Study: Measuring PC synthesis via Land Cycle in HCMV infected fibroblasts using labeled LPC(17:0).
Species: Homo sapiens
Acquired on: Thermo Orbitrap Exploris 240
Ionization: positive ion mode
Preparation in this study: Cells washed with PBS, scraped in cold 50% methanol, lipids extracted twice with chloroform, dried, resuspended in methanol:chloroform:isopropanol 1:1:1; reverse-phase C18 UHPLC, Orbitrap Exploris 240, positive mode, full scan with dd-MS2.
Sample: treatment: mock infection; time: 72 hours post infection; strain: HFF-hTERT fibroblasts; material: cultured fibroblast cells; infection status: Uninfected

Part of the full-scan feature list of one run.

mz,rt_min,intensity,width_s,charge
528.390,4.64,5.6e4,17,-
882.223,4.66,1.2e5,8,2
226.045,4.66,9.2e4,12,-
291.081,4.66,8.7e4,11,-
1557.382,4.66,7.5e4,15,-
258.270,4.66,7.0e4,21,-
1555.375,4.67,4.0e5,15,-
1025.246,4.67,1.6e5,7,1
303.232,4.67,8.7e4,12,-
251.047,4.67,8.0e4,44,-
574.350,4.67,7.8e4,15,-
583.324,4.67,6.8e4,11,-
242.248,4.67,5.5e4,13,-
394.353,4.67,5.3e4,22,-
653.455,4.67,5.0e4,21,-
1559.328,4.68,9.5e4,12,1
352.321,4.68,8.5e4,9,-
623.316,4.68,5.2e4,12,-
1020.291,4.70,3.8e5,7,1
527.387,4.70,1.9e5,19,-
379.238,4.70,7.1e4,7,-
1747.417,4.70,6.4e4,13,1
314.342,4.70,5.7e4,9,-
532.303,4.71,1.3e5,10,1
250.086,4.71,1.2e5,10,-
414.358,4.73,3.1e5,12,1
552.267,4.73,8.5e4,8,-
715.491,4.74,6.0e4,12,1
550.350,4.75,4.4e5,13,-
1212.334,4.75,1.9e5,15,1
508.303,4.75,1.8e5,10,1
530.285,4.75,1.1e5,10,1
367.284,4.75,1.0e5,10,-
232.076,4.75,8.8e4,8,-
530.324,4.75,7.8e4,11,1
576.267,4.75,4.9e4,10,-
355.070,4.77,1.2e5,11,-
371.101,4.77,6.3e4,66,-
1217.289,4.77,5.7e4,9,1
1746.414,4.78,6.3e4,14,-
710.460,4.79,1.4e5,12,-
551.354,4.79,1.3e5,14,-
978.746,4.79,8.3e4,11,-
430.389,4.79,5.8e4,12,-
377.305,4.79,5.1e4,7,-
518.324,4.81,1.1e5,10,-
540.306,4.81,6.8e4,8,-
280.263,4.82,4.0e5,10,1
209.117,4.82,2.3e5,58,1
634.408,4.82,1.8e5,20,1
285.221,4.82,1.0e5,10,-
614.427,4.82,6.3e4,13,-
350.278,4.84,7.2e4,9,-
599.407,4.84,7.0e4,12,-
658.510,4.84,6.6e4,16,-
302.245,4.84,5.3e4,9,-
312.290,4.84,5.2e4,9,-
667.470,4.85,2.2e5,12,1
636.423,4.85,1.3e5,23,1
420.332,4.85,6.7e4,10,-
626.233,4.85,6.3e4,32,-
494.324,4.85,5.8e4,12,-
363.157,4.85,5.0e4,46,-
328.296,4.85,5.0e4,9,-
662.439,4.86,6.1e5,15,1
497.376,4.86,4.1e5,9,1
541.383,4.86,3.3e5,9,1
613.423,4.86,2.3e5,9,-
666.434,4.86,1.6e5,11,1
673.343,4.86,1.1e5,12,1
502.353,4.86,1.0e5,12,-
614.483,4.86,9.4e4,13,-
716.551,4.86,8.6e4,7,-
702.399,4.86,8.4e4,7,1
490.290,4.86,8.4e4,9,-
482.405,4.86,7.5e4,53,-
478.389,4.86,6.9e4,6,-
519.397,4.86,6.4e4,8,-
661.491,4.86,6.4e4,12,-
513.374,4.86,6.0e4,8,-
468.389,4.86,5.5e4,4,-
512.272,4.86,5.5e4,7,-
490.316,4.86,5.1e4,16,-
627.439,4.88,3.4e5,12,1
698.460,4.88,2.5e5,8,1
355.282,4.88,1.6e5,8,-
263.237,4.88,1.3e5,11,-
258.270,4.88,9.8e4,10,-
339.250,4.88,8.9e4,6,-
741.330,4.88,8.7e4,9,-
540.387,4.88,8.2e4,8,-
478.295,4.88,7.7e4,9,-
762.457,4.88,7.1e4,6,-
333.300,4.88,6.4e4,6,-
448.269,4.88,6.1e4,12,-
534.360,4.88,6.0e4,8,-
228.966,4.88,5.2e4,11,-
599.339,4.89,3.6e5,9,1
622.408,4.89,2.7e5,13,1
621.321,4.89,1.9e5,10,1
468.308,4.89,1.5e5,8,-
288.922,4.89,1.1e5,43,-
660.423,4.89,1.0e5,11,-
1404.376,4.89,8.8e4,10,1
559.350,4.89,7.8e4,11,-
650.382,4.89,7.8e4,7,-
583.361,4.89,7.7e4,9,-
402.208,4.89,6.7e4,5,-
678.433,4.89,5.1e4,7,-
516.305,4.89,4.9e4,7,-
605.356,4.90,5.1e5,10,1
536.362,4.90,2.5e5,9,-
595.327,4.90,2.0e5,9,-
475.297,4.90,1.1e5,19,-
555.399,4.90,9.7e4,10,-
651.378,4.90,8.6e4,7,-
642.342,4.90,7.3e4,31,-
625.382,4.90,6.6e4,8,-
663.314,4.90,6.5e4,10,-
622.346,4.92,1.8e5,12,-
553.342,4.92,1.7e5,10,1
735.313,4.92,1.1e5,10,-
538.351,4.92,1.0e5,9,-
454.374,4.92,5.4e4,30,-
657.317,4.92,5.2e4,16,-
344.316,4.93,8.7e4,12,-
672.525,4.93,8.1e4,9,1
482.361,4.93,6.4e4,12,-
372.347,4.93,5.5e4,6,-
589.310,4.93,5.4e4,5,-
268.263,4.94,1.2e5,9,-
654.433,4.94,1.0e5,12,-
390.313,4.94,1.0e5,9,-
546.318,4.94,6.9e4,7,-
635.411,4.94,5.9e4,9,-
259.242,4.96,2.1e5,10,1
283.263,4.96,9.4e4,15,-
628.499,4.96,9.2e4,10,1
287.237,4.96,7.9e4,9,-
695.022,4.96,5.4e4,4,-
724.475,4.97,2.3e5,7,1
358.368,4.97,1.2e5,10,-
875.251,4.97,9.0e4,5,-
641.454,4.97,8.7e4,12,-
428.373,4.97,6.1e4,10,-
305.247,4.99,2.9e5,11,1
870.295,4.99,1.2e5,7,1
584.473,4.99,1.1e5,9,1
526.431,4.99,9.9e4,41,-
700.457,4.99,7.3e4,5,-
543.381,4.99,5.6e4,9,-
655.437,4.99,5.1e4,6,-
758.556,4.99,5.0e4,7,-
381.297,5.00,9.1e4,11,-
427.303,5.00,9.0e4,7,-
625.236,5.00,8.9e4,9,-
679.417,5.00,6.8e4,6,-
674.462,5.01,3.7e5,6,1
532.339,5.01,2.0e5,8,1
500.394,5.01,1.2e5,25,1
391.321,5.01,7.2e4,7,-
1171.289,5.01,5.1e4,14,-
681.485,5.03,1.7e5,8,-
653.455,5.03,1.5e5,10,1
540.447,5.03,1.2e5,11,1
892.560,5.03,1.2e5,5,1
533.501,5.03,7.8e4,6,-
536.371,5.03,7.7e4,16,-
497.279,5.03,6.2e4,16,-
738.425,5.04,5.2e5,6,1
694.465,5.04,1.4e5,12,1
655.470,5.04,9.3e4,17,1
324.326,5.04,6.9e4,7,-
576.303,5.04,6.1e4,7,-
374.363,5.05,2.3e5,11,-
659.287,5.05,1.9e5,6,-
554.321,5.05,1.1e5,7,1
427.389,5.05,7.2e4,8,-
696.378,5.05,6.5e4,6,-
323.256,5.05,5.2e4,7,-
539.551,5.07,1.8e5,10,-
724.409,5.07,1.0e5,7,-
326.305,5.07,9.8e4,7,-
680.449,5.07,8.8e4,19,-
508.376,5.07,6.1e4,8,-
376.319,5.08,9.4e4,7,-
496.421,5.08,8.5e4,12,1
455.457,5.08,5.6e4,6,-
537.403,5.08,5.5e4,12,-
294.279,5.08,5.0e4,5,-
354.337,5.10,2.1e5,7,1
712.475,5.10,1.4e5,7,1
572.488,5.10,8.6e4,14,-
504.306,5.10,7.0e4,8,-
452.394,5.10,5.7e4,33,-
1062.338,5.10,5.7e4,8,-
546.400,5.10,5.7e4,4,-
674.439,5.10,5.3e4,25,-
430.389,5.10,4.9e4,14,-
717.507,5.11,2.3e5,7,1
336.326,5.11,1.5e5,7,1
482.324,5.11,1.2e5,7,-
341.268,5.11,8.1e4,11,-
600.520,5.12,1.3e5,9,1
551.371,5.12,9.4e4,12,-
400.248,5.12,6.6e4,7,-
508.340,5.12,6.3e4,7,-
378.266,5.12,6.1e4,7,-
513.415,5.12,6.0e4,12,-
441.280,5.12,5.7e4,6,-
650.499,5.12,5.7e4,3,-
526.288,5.12,4.9e4,6,-
374.307,5.14,3.0e5,7,1
379.263,5.14,2.9e5,7,1
257.248,5.14,2.3e5,7,1
423.270,5.14,1.3e5,7,-
239.237,5.14,1.2e5,7,-
357.281,5.14,1.1e5,6,-
683.543,5.14,1.1e5,5,-
268.263,5.14,9.8e4,7,-
560.335,5.14,7.1e4,7,-
458.401,5.14,7.0e4,4,-
420.345,5.14,6.7e4,54,-
356.352,5.14,5.6e4,7,-
437.219,5.14,5.0e4,5,-
524.371,5.15,6.2e5,8,1
664.455,5.15,4.8e5,12,1
457.329,5.15,1.1e5,7,-
397.273,5.15,9.6e4,7,-
373.311,5.15,8.7e4,7,-
417.336,5.15,8.0e4,7,-
422.273,5.15,6.8e4,6,-
401.245,5.16,2.1e5,7,1
529.402,5.16,2.0e5,9,1
369.240,5.16,1.1e5,7,-
421.310,5.16,7.1e4,6,-
415.237,5.16,5.6e4,7,-
537.535,5.18,1.5e5,7,1
398.335,5.18,5.9e4,12,-
355.273,5.18,5.8e4,8,-
642.515,5.18,5.0e4,6,-
304.261,5.19,4.8e5,7,1
265.253,5.19,3.3e5,7,1
563.551,5.21,1.3e5,6,1
247.242,5.21,1.2e5,11,-
565.567,5.21,1.0e5,7,-
752.506,5.21,5.0e4,6,-
347.315,5.21,4.9e4,6,-
314.305,5.22,5.1e4,11,-
713.512,5.23,1.1e5,7,1
622.515,5.23,7.3e4,19,-
496.376,5.23,6.8e4,11,-
673.481,5.23,6.5e4,7,1
396.347,5.23,6.0e4,21,-
621.310,5.23,5.5e4,4,-
682.465,5.23,5.0e4,14,-
708.481,5.25,2.3e5,10,1
343.169,5.25,7.0e4,12,-
550.387,5.25,5.9e4,16,-
258.270,5.26,1.4e5,8,-
704.486,5.26,1.4e5,15,1
660.468,5.26,6.9e4,4,-
374.290,5.26,5.3e4,7,-
693.486,5.27,9.8e4,10,1
415.144,5.29,5.9e5,6,1
270.279,5.29,2.6e5,12,1
703.538,5.29,6.7e4,12,-
391.342,5.30,2.3e5,6,1
912.342,5.30,6.9e4,3,1
413.324,5.31,4.8e5,6,1
410.363,5.31,1.3e5,5,1
706.465,5.31,6.2e4,7,1
439.320,5.33,7.8e4,7,1
408.368,5.33,5.4e4,8,-
696.481,5.34,3.0e5,7,1
678.470,5.34,2.2e5,11,1
659.481,5.34,6.4e4,3,2
674.484,5.36,1.1e5,4,1
445.400,5.36,7.7e4,5,-
383.313,5.36,6.6e4,6,-
356.327,5.36,5.0e4,6,-
637.468,5.37,7.5e4,7,-
378.309,5.37,6.7e4,5,-
429.089,5.37,6.5e4,17,1
487.447,5.38,4.7e5,5,1
372.313,5.38,1.2e5,5,1
367.282,5.38,1.2e5,7,1
258.270,5.38,1.1e5,8,-
408.308,5.38,1.1e5,5,1
774.536,5.38,9.9e4,3,-
473.431,5.38,9.4e4,5,1
615.455,5.38,9.3e4,4,2
351.287,5.38,7.8e4,7,-
538.387,5.38,6.0e4,8,-
210.185,5.38,5.2e4,5,-
286.301,5.40,1.7e5,4,-
690.470,5.40,1.1e5,12,1
327.289,5.40,1.0e5,5,-
332.321,5.40,9.5e4,5,-
350.331,5.40,5.3e4,5,-
699.496,5.40,5.0e4,7,-
722.496,5.41,2.8e5,8,1
369.347,5.41,1.4e5,6,1
419.237,5.41,1.3e5,6,1
523.360,5.41,6.8e4,8,1
667.470,5.41,6.0e4,11,1
727.528,5.41,5.9e4,7,1
439.339,5.42,1.0e5,6,1
593.442,5.42,8.9e4,4,2
483.368,5.42,6.3e4,5,-
518.405,5.42,5.0e4,7,-
398.363,5.44,2.6e5,25,1
635.330,5.44,7.1e4,6,-
613.423,5.44,7.1e4,6,-
571.429,5.44,6.7e4,6,2
786.593,5.44,5.4e4,3,-
455.334,5.45,4.6e5,5,1
415.342,5.45,1.9e5,5,1
450.379,5.45,7.4e4,5,-
298.310,5.45,6.4e4,7,-
516.268,5.45,6.0e4,4,-
296.295,5.47,1.4e5,5,1
465.441,5.47,9.9e4,5,1
681.650,5.47,9.0e4,3,-
788.551,5.47,8.8e4,3,-
380.352,5.47,8.1e4,25,-
549.416,5.47,7.4e4,5,-
888.603,5.47,6.3e4,3,-
372.347,5.47,6.0e4,13,-
742.567,5.47,5.7e4,4,-
627.439,5.47,5.3e4,10,-
650.439,5.48,2.3e5,9,1
337.271,5.49,1.0e5,6,-
417.336,5.49,5.3e4,11,-
317.305,5.51,1.5e5,6,1
698.541,5.51,6.5e4,5,-
664.509,5.51,5.9e4,6,-
476.431,5.52,6.0e4,6,-
710.496,5.53,2.2e5,8,1
397.292,5.53,1.3e5,7,1
427.339,5.53,1.2e5,4,-
683.501,5.53,1.1e5,8,1
530.420,5.53,9.5e4,12,1
1002.671,5.53,5.5e4,3,-
540.554,5.53,5.4e4,8,-
567.582,5.55,3.8e5,5,1
715.527,5.55,2.4e5,7,1
483.347,5.55,1.1e5,32,1
662.500,5.55,1.1e5,7,1
709.593,5.55,9.5e4,5,1
654.515,5.55,7.7e4,3,-
405.357,5.55,6.5e4,5,-
902.618,5.55,5.6e4,3,-
733.517,5.55,4.9e4,9,-
676.454,5.56,2.8e5,9,1
295.194,5.58,1.0e5,7,-
431.169,5.58,9.1e4,5,-
499.157,5.58,8.7e4,8,-
363.182,5.58,7.9e4,3,-
681.485,5.58,6.3e4,7,-
313.205,5.58,5.2e4,3,-
610.488,5.59,6.5e4,4,-
692.485,5.59,6.2e4,5,-
226.253,5.59,5.6e4,7,-
455.314,5.59,5.1e4,27,-
365.303,5.60,5.7e5,6,1
798.716,5.60,2.1e5,6,1
355.252,5.60,1.4e5,6,-
664.585,5.60,1.2e5,6,1
653.502,5.60,1.1e5,3,-
719.578,5.60,1.1e5,4,-
1016.687,5.60,9.2e4,3,-
384.328,5.60,8.4e4,3,-
728.638,5.60,8.1e4,4,-
424.217,5.60,7.5e4,22,-
465.316,5.60,7.0e4,3,-
460.436,5.62,5.9e5,5,1
486.432,5.62,4.9e5,5,1
406.298,5.62,4.7e5,6,1
741.639,5.62,4.6e5,4,-
450.304,5.62,4.5e5,5,1
825.732,5.62,4.5e5,4,-
812.713,5.62,3.7e5,3,1
446.345,5.62,3.5e5,4,1
443.268,5.62,3.3e5,5,1
416.354,5.62,3.3e5,5,1
769.572,5.62,3.1e5,4,1
343.320,5.62,3.0e5,4,1
469.311,5.62,3.0e5,5,1
449.341,5.62,2.9e5,6,1
421.310,5.62,2.5e5,6,1
384.316,5.62,2.5e5,5,-
714.622,5.62,2.3e5,4,1
249.258,5.62,2.3e5,4,-
784.682,5.62,2.3e5,4,-
423.268,5.62,2.2e5,5,-
424.308,5.62,1.9e5,4,-
746.595,5.62,1.8e5,3,-
764.605,5.62,1.7e5,4,-
468.315,5.62,1.6e5,4,-
